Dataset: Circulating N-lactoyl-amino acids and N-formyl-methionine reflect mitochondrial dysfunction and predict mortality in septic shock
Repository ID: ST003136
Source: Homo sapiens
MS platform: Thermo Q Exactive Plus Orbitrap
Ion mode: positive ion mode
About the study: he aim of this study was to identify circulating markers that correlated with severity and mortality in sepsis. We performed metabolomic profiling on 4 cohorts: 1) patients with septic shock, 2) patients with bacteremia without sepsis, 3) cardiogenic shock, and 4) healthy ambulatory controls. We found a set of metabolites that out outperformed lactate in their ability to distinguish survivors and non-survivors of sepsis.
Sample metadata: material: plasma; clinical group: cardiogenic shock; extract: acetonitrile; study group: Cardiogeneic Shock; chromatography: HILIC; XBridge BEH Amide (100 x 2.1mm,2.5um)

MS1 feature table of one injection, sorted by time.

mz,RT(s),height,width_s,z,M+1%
628.537,109,9.9e4,7,-,-
234.124,109,9.6e4,6,-,-
868.653,109,9.0e4,8,-,-
299.118,109,9.0e4,14,-,-
898.785,109,9.0e4,10,1,62
906.600,109,8.6e4,6,-,-
887.564,109,7.8e4,5,-,-
153.127,109,7.7e4,6,-,-
118.065,109,7.7e4,25,-,-
850.667,109,7.7e4,24,-,-
725.557,109,7.6e4,18,-,-
276.042,109,7.4e4,13,-,-
314.147,109,7.2e4,46,-,-
715.575,109,6.7e4,6,-,-
224.128,109,6.5e4,6,-,-
706.586,109,6.4e4,5,-,-
645.496,109,6.0e4,5,-,-
214.144,109,5.4e4,8,-,-
723.541,109,5.3e4,11,-,-
181.072,110,5.9e5,8,-,-
277.130,110,4.7e5,11,1,15
72.081,110,3.6e5,37,-,-
394.295,110,2.1e5,7,-,-
872.770,110,1.4e5,23,1,77
191.081,110,1.1e5,13,-,-
144.982,110,1.0e5,16,-,-
619.482,110,9.2e4,8,-,-
187.144,110,9.1e4,10,-,-
386.326,110,8.1e4,7,-,-
135.080,110,6.6e4,85,-,-
369.351,110,6.5e4,12,-,-
565.197,110,5.9e4,5,-,-
361.183,111,4.0e5,10,1,18
339.201,111,3.2e5,10,-,-
86.060,111,2.5e5,11,-,-
192.160,111,2.2e5,10,-,-
397.161,111,1.5e5,12,-,-
200.997,111,1.2e5,31,-,-
97.040,111,1.2e5,8,-,-
375.178,111,1.1e5,16,-,-
